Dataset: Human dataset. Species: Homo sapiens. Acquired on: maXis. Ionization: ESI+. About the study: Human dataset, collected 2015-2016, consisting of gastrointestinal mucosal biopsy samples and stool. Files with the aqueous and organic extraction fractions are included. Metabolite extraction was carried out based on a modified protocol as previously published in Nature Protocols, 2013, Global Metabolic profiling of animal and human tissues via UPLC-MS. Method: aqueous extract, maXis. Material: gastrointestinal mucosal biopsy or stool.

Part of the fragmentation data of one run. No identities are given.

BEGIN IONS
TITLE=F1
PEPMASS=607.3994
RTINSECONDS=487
98.984 4
129.100 4
131.108 4
142.118 4
154.128 4
309.208 4
416.977 4
447.849 4
458.499 4
468.152 4
482.932 4
533.008 4
549.107 4
607.401 100
END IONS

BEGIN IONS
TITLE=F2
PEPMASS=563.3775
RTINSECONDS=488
49.053 7
127.037 7
168.982 8
182.041 7
192.960 10
213.957 6
223.023 6
247.085 6
260.170 7
306.019 6
364.361 8
385.895 7
417.229 7
563.373 100
END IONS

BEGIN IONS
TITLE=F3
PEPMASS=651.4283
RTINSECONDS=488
96.077 6
102.067 6
129.100 11
151.082 6
168.099 8
228.162 6
266.827 6
373.078 7
437.197 6
438.875 6
453.177 6
477.218 7
600.861 6
651.428 100
END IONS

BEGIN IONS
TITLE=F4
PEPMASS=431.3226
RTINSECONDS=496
133.067 16
147.059 12
262.249 11
281.181 12
313.196 14
316.865 11
326.167 11
331.213 14
355.237 12
369.051 11
407.313 12
411.304 14
417.055 11
431.324 100
END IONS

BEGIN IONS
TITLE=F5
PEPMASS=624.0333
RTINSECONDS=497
393.972 3
455.987 3
475.991 4
477.987 5
540.005 12
558.017 4
622.029 100
624.033 2
END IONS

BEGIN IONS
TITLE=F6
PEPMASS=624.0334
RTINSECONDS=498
393.971 3
455.986 3
475.991 3
477.989 6
540.004 14
558.013 6
622.029 100
END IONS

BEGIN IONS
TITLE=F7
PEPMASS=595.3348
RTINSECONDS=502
261.034 8
261.081 5
317.144 37
317.213 7
318.150 16
335.155 100
336.158 26
337.276 48
353.166 58
354.168 16
425.297 5
539.271 13
540.280 9
595.333 19
END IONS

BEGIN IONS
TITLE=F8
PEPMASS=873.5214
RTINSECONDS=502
317.144 21
318.146 3
335.155 38
336.157 10
353.165 25
354.169 4
539.270 15
540.277 6
594.269 3
595.333 100
595.437 2
596.337 29
597.339 10
613.343 4
END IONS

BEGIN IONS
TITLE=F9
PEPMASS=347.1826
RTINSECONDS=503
140.037 14
147.085 8
149.095 8
170.985 9
175.069 8
182.052 8
230.126 8
237.117 11
274.159 10
291.124 12
299.129 11
306.206 9
318.008 8
347.183 100
END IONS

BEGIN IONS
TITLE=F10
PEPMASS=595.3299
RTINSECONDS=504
119.083 8
155.008 15
278.200 9
317.142 57
318.141 10
318.994 8
335.154 100
336.157 15
337.154 22
337.274 53
338.276 13
353.164 41
354.171 11
470.218 8
END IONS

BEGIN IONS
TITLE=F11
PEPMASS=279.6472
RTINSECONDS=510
104.106 33
112.990 38
118.920 20
124.999 37
131.003 20
135.924 17
136.931 38
149.019 15
154.941 27
162.947 40
180.958 38
184.074 100
198.966 16
210.968 13
END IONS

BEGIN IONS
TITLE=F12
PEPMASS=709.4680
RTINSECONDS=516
133.087 7
137.100 4
155.116 7
184.075 5
199.124 4
239.138 4
260.140 4
337.188 4
339.226 4
348.199 4
388.143 4
406.282 4
622.019 5
709.469 100
END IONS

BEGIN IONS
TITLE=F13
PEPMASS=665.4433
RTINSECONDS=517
190.118 5
200.051 4
210.205 4
391.090 4
393.129 4
429.721 4
443.719 4
447.105 4
524.365 5
525.600 4
601.090 4
622.027 14
660.988 4
665.443 100
END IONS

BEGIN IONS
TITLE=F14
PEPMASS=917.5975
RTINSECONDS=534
155.010 9
266.283 19
284.294 11
308.294 8
339.289 100
340.293 21
419.255 7
420.285 10
438.297 61
439.299 17
462.298 24
463.299 6
480.307 87
481.311 22
END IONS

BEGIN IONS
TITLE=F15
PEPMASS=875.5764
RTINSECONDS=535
142.024 3
155.008 4
266.281 29
267.283 5
284.291 21
285.294 6
364.255 7
365.258 4
395.251 4
420.282 13
421.287 5
438.292 100
439.294 22
440.298 7
END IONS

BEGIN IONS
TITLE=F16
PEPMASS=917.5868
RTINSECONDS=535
266.279 24
284.291 10
308.291 10
339.285 98
340.288 20
419.247 15
420.282 10
438.291 67
439.296 20
462.289 30
480.301 100
481.303 27
482.255 9
482.350 10
END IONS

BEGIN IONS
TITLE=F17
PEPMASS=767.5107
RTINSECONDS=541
104.053 3
129.104 3
152.054 3
187.110 3
199.113 3
230.117 3
326.063 4
339.295 3
375.247 3
390.273 3
425.238 3
546.349 3
707.983 3
767.512 100
END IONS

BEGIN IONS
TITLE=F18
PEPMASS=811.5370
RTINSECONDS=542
120.056 9
120.082 9
129.104 10
136.071 14
143.081 9
184.077 12
214.877 10
217.079 10
228.132 9
424.217 9
445.153 9
488.248 9
656.320 9
811.537 100
END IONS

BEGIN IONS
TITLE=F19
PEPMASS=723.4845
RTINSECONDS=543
120.083 3
129.063 2
147.117 3
171.133 2
183.097 2
184.071 3
213.109 2
287.206 2
353.221 2
408.168 2
451.208 3
471.945 3
517.669 2
723.486 100
END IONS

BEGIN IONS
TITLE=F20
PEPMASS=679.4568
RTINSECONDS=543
166.090 2
184.068 3
185.103 2
188.117 2
288.832 2
310.178 2
387.823 2
416.718 2
479.958 2
485.277 2
528.178 2
544.322 2
622.125 2
679.459 100
END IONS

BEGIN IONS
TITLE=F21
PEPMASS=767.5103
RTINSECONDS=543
144.030 9
174.057 8
174.142 8
187.143 8
203.153 8
226.152 12
258.103 11
258.909 9
323.237 9
355.192 11
357.212 8
470.202 8
609.468 8
767.509 100
END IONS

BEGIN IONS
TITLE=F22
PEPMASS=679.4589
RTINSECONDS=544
146.094 3
149.093 2
165.067 2
184.075 5
199.111 2
212.141 2
241.122 3
256.054 2
341.026 2
351.188 2
488.136 2
533.380 2
664.381 2
679.458 100
END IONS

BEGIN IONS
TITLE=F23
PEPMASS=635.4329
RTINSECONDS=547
155.178 5
167.981 9
184.072 11
210.967 8
262.127 5
329.139 6
379.255 5
427.183 5
437.840 6
447.216 8
459.227 5
478.257 5
632.425 5
635.431 100
END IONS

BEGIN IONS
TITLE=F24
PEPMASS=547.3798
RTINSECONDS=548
137.051 2
184.071 5
241.969 2
269.147 3
278.979 2
351.187 4
365.067 2
452.247 3
459.216 4
460.220 4
477.231 4
489.344 2
501.217 3
547.380 100
END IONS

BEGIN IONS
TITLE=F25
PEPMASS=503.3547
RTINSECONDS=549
109.102 4
121.030 3
124.999 4
125.993 3
149.132 3
160.042 3
181.028 7
184.073 7
311.744 3
320.897 3
321.250 3
347.291 5
365.304 9
503.355 100
END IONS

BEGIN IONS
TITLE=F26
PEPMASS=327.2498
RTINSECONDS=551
109.101 12
120.082 10
131.087 10
133.105 12
143.084 16
145.125 11
157.106 10
158.995 10
212.891 11
222.878 12
227.145 11
281.121 12
291.212 10
327.250 100
END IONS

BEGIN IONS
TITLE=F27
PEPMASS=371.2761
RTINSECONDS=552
120.979 10
125.135 8
135.122 7
163.152 7
188.999 9
223.050 8
232.876 8
271.153 8
294.109 8
295.208 10
308.978 7
309.174 7
364.839 7
371.276 100
END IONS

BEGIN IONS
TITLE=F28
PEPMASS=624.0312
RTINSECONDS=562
393.970 5
413.976 3
415.971 2
455.987 3
475.992 4
477.989 4
540.005 16
541.007 3
558.015 5
622.029 100
624.031 2
END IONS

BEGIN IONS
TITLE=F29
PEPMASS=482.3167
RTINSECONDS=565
98.981 2
155.007 5
216.059 3
310.305 17
311.309 4
341.299 100
342.302 19
343.305 4
END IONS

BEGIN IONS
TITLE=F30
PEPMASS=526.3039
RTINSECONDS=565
98.983 6
104.104 4
155.008 14
173.018 10
184.070 30
267.262 5
341.299 100
342.302 18
343.303 4
354.293 10
355.297 5
421.264 3
465.227 3
524.360 5
END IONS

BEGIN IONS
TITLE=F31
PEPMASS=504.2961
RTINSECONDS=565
120.963 11
145.997 5
164.004 6
194.997 15
301.134 5
315.107 5
341.297 47
342.303 14
342.346 5
381.287 15
443.244 14
461.254 100
462.258 18
504.294 12
END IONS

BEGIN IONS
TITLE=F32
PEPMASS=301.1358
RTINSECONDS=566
121.010 56
136.929 92
137.005 51
153.001 53
154.939 24
155.020 19
171.010 31
172.949 24
192.955 21
203.086 34
219.083 22
221.102 25
228.981 25
299.346 100
END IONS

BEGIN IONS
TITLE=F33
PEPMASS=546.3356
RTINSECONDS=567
104.103 31
146.976 34
184.066 27
207.995 6
301.128 6
341.294 30
342.295 9
461.250 13
477.215 5
487.264 100
488.267 27
489.267 8
506.343 4
546.338 27
END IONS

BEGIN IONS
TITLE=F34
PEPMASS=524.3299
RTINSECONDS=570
104.098 25
105.100 3
124.990 8
154.998 4
173.007 4
184.059 100
185.061 7
258.089 3
341.278 35
342.281 7
354.270 3
506.316 5
524.328 22
END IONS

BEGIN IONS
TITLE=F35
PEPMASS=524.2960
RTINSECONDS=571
98.969 3
104.091 20
105.095 4
124.981 8
154.987 9
172.997 8
184.047 100
185.051 5
341.256 61
342.259 11
354.247 8
355.250 3
506.284 6
524.293 16
END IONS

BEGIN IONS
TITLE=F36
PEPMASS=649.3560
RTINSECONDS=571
184.047 12
215.972 1
225.089 1
301.099 1
371.112 3
373.176 2
374.809 1
375.196 1
380.180 1
466.170 1
521.160 1
546.545 1
611.192 1
649.356 100
END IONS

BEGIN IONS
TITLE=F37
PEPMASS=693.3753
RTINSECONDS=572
105.024 4
123.067 4
133.047 4
184.046 7
281.898 5
298.130 4
391.180 4
412.861 4
441.519 4
519.174 4
543.061 4
601.932 6
661.758 4
693.375 100
END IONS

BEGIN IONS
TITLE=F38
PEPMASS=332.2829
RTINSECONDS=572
91.041 15
92.042 5
128.044 3
148.998 4
167.805 4
179.022 3
210.175 3
227.902 5
236.878 4
237.779 3
238.113 3
240.233 100
241.237 18
332.283 75
END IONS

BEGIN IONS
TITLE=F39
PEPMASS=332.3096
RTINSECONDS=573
91.048 22
92.051 6
148.077 4
149.016 4
151.090 4
157.085 4
184.071 4
203.007 4
239.898 4
240.253 100
241.256 24
242.262 4
275.071 4
332.310 96
END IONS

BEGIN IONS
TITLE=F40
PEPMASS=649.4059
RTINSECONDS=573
97.097 2
124.991 3
142.878 2
184.061 12
185.064 2
254.123 2
301.128 4
366.405 2
373.210 2
466.210 2
469.200 2
550.092 2
636.625 2
649.407 100
END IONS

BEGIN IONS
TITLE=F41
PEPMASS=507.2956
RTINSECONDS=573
102.057 4
109.094 4
200.088 7
204.892 4
262.158 5
283.079 5
358.315 4
367.294 15
368.297 11
381.163 7
429.212 4
463.253 6
504.296 7
507.297 100
END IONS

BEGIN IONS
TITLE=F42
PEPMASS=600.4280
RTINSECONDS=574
89.056 14
117.084 13
133.075 41
155.000 14
169.182 18
177.101 21
288.027 12
301.118 35
341.282 100
342.287 20
371.127 13
469.176 11
583.405 15
600.428 13
END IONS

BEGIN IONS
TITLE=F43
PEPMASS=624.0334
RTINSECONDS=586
393.969 3
413.975 2
455.988 2
475.994 3
477.989 4
540.004 12
558.015 4
622.029 100
624.031 3
END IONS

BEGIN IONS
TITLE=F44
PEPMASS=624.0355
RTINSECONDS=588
393.971 3
413.976 2
415.973 2
455.986 3
475.992 3
477.989 6
540.006 13
558.018 4
622.029 100
624.030 2
END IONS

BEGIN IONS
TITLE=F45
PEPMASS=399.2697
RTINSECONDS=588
126.909 9
131.001 9
144.997 10
145.041 11
159.973 15
189.015 11
289.941 13
301.142 11
302.849 9
323.888 9
337.168 14
337.982 13
391.767 9
399.270 100
END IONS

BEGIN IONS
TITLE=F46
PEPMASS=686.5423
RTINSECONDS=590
121.103 6
146.068 5
250.175 14
274.084 5
305.014 5
350.279 5
362.054 6
383.178 5
385.175 7
459.356 100
460.361 37
461.362 7
511.806 5
513.255 5
END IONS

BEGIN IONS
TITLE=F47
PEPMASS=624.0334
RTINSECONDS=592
331.952 2
393.970 4
413.976 3
415.970 2
455.986 3
475.993 3
477.989 6
540.006 14
541.008 2
558.014 5
622.029 100
624.034 2
END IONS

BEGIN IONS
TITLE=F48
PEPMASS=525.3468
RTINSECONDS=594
62.938 7
155.030 8
162.971 7
164.986 10
311.152 8
317.987 7
338.862 7
359.240 11
374.166 7
457.088 8
506.366 13
507.104 8
522.852 8
525.348 100
END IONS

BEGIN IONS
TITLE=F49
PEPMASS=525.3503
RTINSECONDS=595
95.090 7
183.959 6
184.072 11
186.967 10
223.157 7
253.199 6
255.158 5
290.937 6
313.194 8
372.265 9
403.238 9
447.286 6
505.329 6
525.347 100
END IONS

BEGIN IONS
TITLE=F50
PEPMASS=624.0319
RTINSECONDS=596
331.953 2
393.970 3
413.976 3
415.972 3
455.986 3
475.993 3
477.988 7
540.005 11
558.016 5
622.029 100
624.030 2
END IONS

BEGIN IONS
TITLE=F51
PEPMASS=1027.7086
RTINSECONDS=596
115.075 11
121.081 10
178.952 11
219.114 10
244.172 10
253.130 10
271.114 13
376.164 10
515.234 10
612.809 12
691.541 11
752.273 10
929.677 11
1027.708 100
END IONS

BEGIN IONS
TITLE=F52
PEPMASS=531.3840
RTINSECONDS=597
147.126 5
150.949 6
182.006 6
184.072 9
194.996 5
206.976 6
264.035 6
315.670 7
339.286 6
379.166 6
381.084 6
406.223 8
450.267 5
531.384 100
END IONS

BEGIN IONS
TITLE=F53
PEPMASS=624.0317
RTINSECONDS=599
331.955 2
393.969 3
413.976 2
415.971 2
455.987 2
475.996 3
477.989 5
540.005 12
558.017 5
622.029 100
END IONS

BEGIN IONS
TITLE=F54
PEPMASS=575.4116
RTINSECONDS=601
181.104 9
188.107 10
231.135 9
241.953 12
297.062 9
297.909 9
316.684 9
341.125 11
375.829 11
377.291 9
471.111 9
493.279 9
573.053 10
575.410 100
END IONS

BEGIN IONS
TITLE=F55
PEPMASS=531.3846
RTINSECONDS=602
180.925 7
198.166 7
206.005 7
256.121 7
312.050 7
343.234 7
362.228 7
368.139 7
413.110 7
433.176 7
447.209 9
482.308 8
486.232 7
531.386 100
END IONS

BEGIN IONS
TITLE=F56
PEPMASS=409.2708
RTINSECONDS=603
94.945 9
94.988 12
104.866 9
112.999 100
169.027 75
196.043 9
203.051 10
240.845 9
261.156 10
309.950 10
313.196 9
319.076 9
329.189 9
399.174 10
END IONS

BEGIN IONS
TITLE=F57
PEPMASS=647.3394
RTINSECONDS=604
125.001 7
184.073 100
185.076 9
187.094 5
221.116 8
320.082 5
335.214 4
528.347 5
567.392 4
609.782 5
616.797 4
644.012 4
645.024 4
647.340 60
END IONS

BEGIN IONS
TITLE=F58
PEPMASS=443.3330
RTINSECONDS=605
149.020 5
175.149 5
188.025 5
231.858 5
279.265 7
299.283 9
334.160 5
340.244 5
381.243 5
381.299 10
382.303 5
441.239 7
441.388 5
443.332 100
END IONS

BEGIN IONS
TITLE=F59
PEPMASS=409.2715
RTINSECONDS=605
94.988 14
107.088 8
112.999 100
114.002 9
139.013 16
155.012 8
169.027 85
170.029 14
191.109 9
210.067 8
227.079 9
245.222 8
317.074 8
341.254 9
END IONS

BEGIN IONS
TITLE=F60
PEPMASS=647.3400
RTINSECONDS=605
84.116 7
184.072 76
199.142 6
264.275 6
305.167 7
315.130 6
344.225 6
349.268 6
374.205 7
376.936 7
418.296 7
549.345 6
567.383 8
647.342 100
END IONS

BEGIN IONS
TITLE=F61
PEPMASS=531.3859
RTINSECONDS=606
124.074 11
169.029 10
196.915 10
199.108 10
206.999 10
229.142 12
234.142 15
267.129 10
337.917 11
355.200 11
383.214 10
419.331 9
449.254 14
531.388 100
END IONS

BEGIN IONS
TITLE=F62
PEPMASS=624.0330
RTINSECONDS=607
393.970 4
413.977 2
415.972 3
455.985 3
475.992 3
477.989 6
540.006 13
541.008 2
558.014 5
622.028 100
624.030 3
END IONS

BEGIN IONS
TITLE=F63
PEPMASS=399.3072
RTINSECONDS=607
117.956 11
131.963 9
172.139 9
184.075 8
193.137 7
195.984 8
228.904 8
270.911 8
285.948 12
290.927 15
318.984 8
350.893 8
375.959 11
399.307 100
END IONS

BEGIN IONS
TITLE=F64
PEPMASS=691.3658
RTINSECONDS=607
117.093 10
175.135 11
185.077 13
204.993 10
209.106 10
240.743 10
280.978 10
339.317 11
341.239 10
385.175 11
429.202 11
455.279 10
571.418 10
691.367 100
END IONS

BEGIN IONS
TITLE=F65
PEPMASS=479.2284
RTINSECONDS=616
110.986 2
115.092 2
131.049 2
133.103 2
224.939 2
249.032 2
300.197 2
341.299 2
355.743 2
384.078 2
401.194 2
406.804 2
458.981 2
479.228 100
END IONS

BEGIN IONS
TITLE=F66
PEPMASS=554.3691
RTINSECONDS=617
175.132 7
184.073 14
275.197 6
364.437 6
367.738 5
369.339 11
370.342 8
389.248 10
390.253 7
447.303 6
505.335 6
506.344 10
551.866 7
554.370 100
END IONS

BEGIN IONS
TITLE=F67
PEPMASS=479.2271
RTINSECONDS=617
136.974 2
153.137 2
154.978 2
158.960 4
184.112 2
207.915 3
223.107 2
250.153 2
305.011 2
359.160 2
416.369 3
421.434 3
468.862 2
479.227 100
END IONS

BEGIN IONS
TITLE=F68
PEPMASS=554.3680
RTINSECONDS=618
179.055 5
184.071 7
193.139 5
301.141 8
327.230 5
329.153 6
369.336 6
391.267 5
441.474 5
447.291 9
495.237 5
505.331 7
552.344 6
554.371 100
END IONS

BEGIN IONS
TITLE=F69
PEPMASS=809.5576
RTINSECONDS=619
129.099 12
142.071 8
147.078 9
184.071 46
193.134 8
308.685 9
376.261 10
412.803 7
544.093 8
555.239 8
606.821 8
766.404 8
807.689 8
809.561 100
END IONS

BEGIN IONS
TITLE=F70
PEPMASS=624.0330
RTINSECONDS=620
393.967 2
413.977 2
415.973 2
455.985 3
475.992 3
477.989 6
540.004 11
558.015 5
622.029 100
624.033 3
END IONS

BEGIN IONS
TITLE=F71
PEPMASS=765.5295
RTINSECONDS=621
184.073 9
192.075 4
196.112 4
244.038 4
260.041 4
267.161 4
285.178 4
304.185 4
309.065 3
313.139 3
381.200 3
563.296 3
615.256 4
765.529 100
END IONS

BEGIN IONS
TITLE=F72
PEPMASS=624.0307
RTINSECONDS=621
331.953 3
393.969 3
413.975 3
455.987 3
475.991 4
477.987 7
540.004 14
558.015 4
622.028 100
624.033 2
END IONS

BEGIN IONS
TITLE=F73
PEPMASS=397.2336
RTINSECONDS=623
189.004 8
211.068 7
267.160 13
268.161 7
285.104 13
285.171 13
286.114 12
287.118 8
303.182 15
304.147 7
321.194 9
323.201 9
324.209 10
397.235 100
END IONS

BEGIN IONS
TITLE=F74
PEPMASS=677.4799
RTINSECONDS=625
98.037 2
100.071 2
136.066 2
146.089 3
184.075 5
225.044 2
273.272 2
321.239 2
335.200 2
344.035 2
385.474 2
437.307 2
641.903 2
677.480 100
END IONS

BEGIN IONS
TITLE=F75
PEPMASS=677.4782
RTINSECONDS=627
131.090 6
151.117 7
184.071 22
191.093 6
262.127 6
310.205 6
317.180 7
321.241 7
323.198 5
340.186 5
351.213 5
359.189 6
513.161 5
677.478 100
END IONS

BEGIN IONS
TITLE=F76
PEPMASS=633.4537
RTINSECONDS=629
110.073 2
166.955 2
250.222 2
277.871 2
283.113 2
284.829 2
301.135 3
352.242 2
353.217 2
357.239 3
372.116 2
373.232 2
493.248 2
633.453 100
END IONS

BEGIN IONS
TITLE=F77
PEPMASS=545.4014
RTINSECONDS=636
105.071 7
151.095 7
160.996 7
165.098 7
234.145 7
237.947 6
258.983 7
345.212 7
378.667 7
436.223 7
461.223 7
478.263 8
507.222 7
545.400 100
END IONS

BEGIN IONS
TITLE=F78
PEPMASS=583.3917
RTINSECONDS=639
111.114 8
117.092 6
184.078 5
273.170 6
308.164 7
311.274 6
313.201 7
331.214 9
388.234 6
396.372 5
447.296 8
469.999 6
558.016 6
583.392 100
END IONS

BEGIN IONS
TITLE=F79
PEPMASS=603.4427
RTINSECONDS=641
138.056 3
157.103 3
174.990 3
195.017 3
219.181 3
287.955 3
301.144 5
351.253 4
549.499 3
558.035 3
571.821 3
578.098 4
601.793 3
603.442 100
END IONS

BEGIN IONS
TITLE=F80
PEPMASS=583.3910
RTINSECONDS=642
117.091 18
131.104 9
133.055 9
133.088 15
169.197 12
213.129 9
215.183 9
241.085 9
331.192 9
341.310 12
389.252 24
467.219 8
558.004 10
583.390 100
END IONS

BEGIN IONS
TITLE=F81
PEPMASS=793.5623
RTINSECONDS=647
124.997 3
184.073 16
230.148 4
248.045 4
351.258 3
367.327 3
399.417 3
448.295 3
506.907 3
605.545 4
605.617 3
642.129 3
660.370 4
793.564 100
END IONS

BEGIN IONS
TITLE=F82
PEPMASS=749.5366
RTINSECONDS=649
110.071 2
133.100 2
139.839 2
184.074 5
194.119 2
228.931 2
322.719 3
339.215 2
363.186 2
379.272 3
401.720 2
629.376 2
747.477 2
749.536 100
END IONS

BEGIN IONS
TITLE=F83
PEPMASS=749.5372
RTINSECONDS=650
163.114 2
169.026 2
177.000 2
184.073 6
185.082 2
197.124 2
393.295 3
478.327 2
486.237 2
489.692 2
661.653 2
689.410 3
747.358 2
749.537 100
END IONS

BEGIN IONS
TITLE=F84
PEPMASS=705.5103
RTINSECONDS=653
174.119 2
184.075 3
196.015 1
205.053 1
208.181 2
288.197 2
291.151 1
384.959 2
458.032 1
555.114 1
572.472 1
632.485 2
643.999 2
705.510 100
END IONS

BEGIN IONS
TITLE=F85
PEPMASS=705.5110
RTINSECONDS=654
141.059 1
166.066 1
184.070 5
194.135 1
217.194 1
225.092 1
246.164 1
282.814 1
366.135 1
406.455 1
615.104 1
698.800 1
702.720 1
705.511 100
END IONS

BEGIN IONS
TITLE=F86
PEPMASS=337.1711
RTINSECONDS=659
131.003 51
140.987 39
153.022 43
165.000 38
167.014 40
167.037 40
169.015 41
170.997 48
174.991 100
184.988 49
185.014 42
189.008 62
191.004 41
199.002 66
END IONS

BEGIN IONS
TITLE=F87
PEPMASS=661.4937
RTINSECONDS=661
199.117 1
315.345 1
323.917 1
330.132 1
334.170 1
335.270 1
337.177 1
338.207 1
352.184 1
369.223 1
560.934 1
597.104 1
602.379 1
661.493 100
END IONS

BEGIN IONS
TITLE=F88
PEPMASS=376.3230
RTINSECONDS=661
143.008 17
160.086 18
167.021 22
180.024 23
183.013 22
203.002 25
235.101 19
239.071 19
241.052 19
334.173 19
335.173 26
337.170 17
337.203 35
376.323 100
END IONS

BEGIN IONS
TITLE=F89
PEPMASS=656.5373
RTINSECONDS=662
99.120 36
117.093 64
133.085 40
169.196 75
177.114 83
213.224 100
221.138 54
257.250 52
258.252 39
301.276 93
315.222 38
322.820 38
376.326 66
616.172 39
END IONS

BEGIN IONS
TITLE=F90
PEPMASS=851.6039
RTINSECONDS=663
133.084 2
141.104 2
184.074 4
222.161 2
230.111 2
351.262 2
422.152 2
428.951 2
489.287 2
522.328 2
564.071 2
798.704 2
823.008 2
851.604 100
END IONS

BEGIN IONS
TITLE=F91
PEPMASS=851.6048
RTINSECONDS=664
130.048 2
150.109 2
184.073 4
219.146 2
303.288 2
325.213 2
385.462 2
404.358 2
406.243 2
565.148 2
573.081 2
741.668 2
761.070 2
851.605 100
END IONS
